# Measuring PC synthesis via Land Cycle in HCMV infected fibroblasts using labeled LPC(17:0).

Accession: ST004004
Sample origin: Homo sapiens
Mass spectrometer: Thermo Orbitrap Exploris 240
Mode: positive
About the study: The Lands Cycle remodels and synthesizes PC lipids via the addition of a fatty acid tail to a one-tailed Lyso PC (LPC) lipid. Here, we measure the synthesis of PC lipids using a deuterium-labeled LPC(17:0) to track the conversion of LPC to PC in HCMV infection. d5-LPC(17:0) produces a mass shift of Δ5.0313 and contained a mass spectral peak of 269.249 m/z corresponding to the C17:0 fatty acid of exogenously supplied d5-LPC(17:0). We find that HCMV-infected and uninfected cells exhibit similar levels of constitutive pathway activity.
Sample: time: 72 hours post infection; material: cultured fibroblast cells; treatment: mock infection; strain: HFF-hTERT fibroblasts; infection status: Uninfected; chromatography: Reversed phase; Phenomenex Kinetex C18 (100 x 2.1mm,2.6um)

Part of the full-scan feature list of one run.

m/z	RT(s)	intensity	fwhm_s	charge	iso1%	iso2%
793.674	520	7.4e4	9	-	-	-
874.748	520	7.2e4	14	-	-	-
736.575	520	6.9e4	14	-	-	-
517.447	520	6.3e4	16	-	-	-
662.572	520	5.3e5	4	1	41	-
746.665	520	2.5e5	4	1	41	-
565.519	520	1.4e5	5	1	38	-
684.649	520	1.2e5	7	1	45	-
645.545	520	1.0e5	5	-	-	-
760.622	520	9.2e4	11	-	-	-
341.305	520	9.0e4	11	-	-	-
702.400	520	5.5e4	7	-	-	-
667.527	521	2.8e5	4	1	53	-
649.517	521	5.4e4	3	-	-	-
874.652	522	2.1e5	25	1	55	-
806.603	522	1.6e5	9	1	65	-
896.633	522	1.0e5	11	-	-	-
621.560	522	8.3e4	4	-	-	-
654.618	522	8.1e4	5	-	-	-
824.652	523	4.5e5	35	-	-	-
808.665	523	2.4e5	6	1	40	-
845.671	523	7.1e4	12	-	-	-
672.629	523	6.9e4	6	-	-	-
784.621	524	3.9e5	9	1	46	-
846.681	524	9.4e4	8	1	63	-
548.504	524	8.5e4	3	-	-	-
892.758	524	8.3e4	7	-	-	-
706.613	525	4.2e5	5	1	48	-
825.656	525	2.5e5	32	-	-	-
689.587	525	1.4e5	3	-	-	-
688.587	525	9.6e4	3	-	-	-
631.527	525	9.2e4	5	-	-	-
626.572	525	8.9e4	3	-	-	-
790.706	525	7.2e4	3	-	-	-
710.666	525	5.3e4	5	-	-	-
814.711	526	4.1e5	3	-	-	-
836.694	526	3.2e5	4	-	-	-
893.681	526	2.5e5	18	-	-	-
660.629	526	1.1e5	4	-	-	-
828.673	526	6.5e4	12	-	-	-
891.664	526	5.7e4	7	-	-	-
895.639	527	2.9e5	13	-	-	-
853.655	527	2.5e5	9	-	-	-
790.655	527	1.9e5	17	1	55	-
642.618	527	1.4e5	4	-	-	-
967.638	527	1.3e5	12	1	53	-
803.701	527	1.2e5	8	-	-	-
831.666	527	1.1e5	14	-	-	-
809.624	527	1.0e5	7	-	-	-
846.595	527	8.1e4	7	-	-	-
812.652	527	6.7e4	9	-	-	-
905.668	528	8.2e5	12	1	57	-
802.631	528	7.0e5	7	1	50	20
824.613	528	2.5e5	7	1	64	-
850.667	528	2.4e5	17	-	-	-
841.696	528	1.5e5	4	-	-	-
963.627	528	1.0e5	8	-	-	-
427.327	528	8.8e4	6	-	-	-
935.648	528	8.3e4	7	-	-	-
288.922	528	5.4e4	9	-	-	-
721.595	529	4.0e5	4	1	35	-
716.639	529	2.2e5	4	1	57	-
973.656	529	1.9e5	13	1	69	-
899.651	529	1.9e5	11	1	67	-
681.602	529	1.8e5	4	-	-	-
800.733	529	1.4e5	4	-	-	-
957.630	529	6.2e4	10	-	-	-
402.208	529	6.2e4	13	-	-	-
749.729	529	4.0e5	4	1	45	-
892.678	529	3.7e5	24	-	-	-
648.609	529	3.5e5	3	-	-	-
922.658	529	3.2e5	11	1	48	-
586.592	529	2.5e5	3	1	41	-
709.718	529	2.3e5	3	1	46	-
838.182	529	2.2e5	9	-	-	-
834.636	529	1.9e5	7	1	70	-
660.569	529	1.8e5	3	-	-	-
896.642	529	1.5e5	7	-	-	-
856.618	529	1.2e5	5	-	-	-
881.684	529	6.3e4	10	-	-	-
798.681	529	5.7e4	7	-	-	-
863.696	530	4.5e5	13	-	-	-
732.628	530	2.0e5	3	-	-	-
664.624	530	1.8e5	4	1	56	-
848.694	530	1.4e5	8	-	-	-
865.703	530	8.3e4	11	-	-	-
435.322	530	7.4e4	16	-	-	-
722.526	530	6.8e4	8	-	-	-
828.647	531	7.1e5	6	1	68	23
663.496	531	6.7e5	5	1	44	-
724.644	531	4.7e5	5	1	57	-
669.577	531	3.9e5	4	-	-	-
850.629	531	2.2e5	6	1	65	-
826.712	531	2.1e5	6	-	-	-
625.540	531	2.1e5	4	-	-	-
1272.055	531	2.0e5	3	-	-	-
537.524	531	2.0e5	3	-	-	-
715.509	531	1.6e5	5	-	-	-
577.517	531	1.6e5	6	-	-	-
740.639	531	9.8e4	16	-	-	-
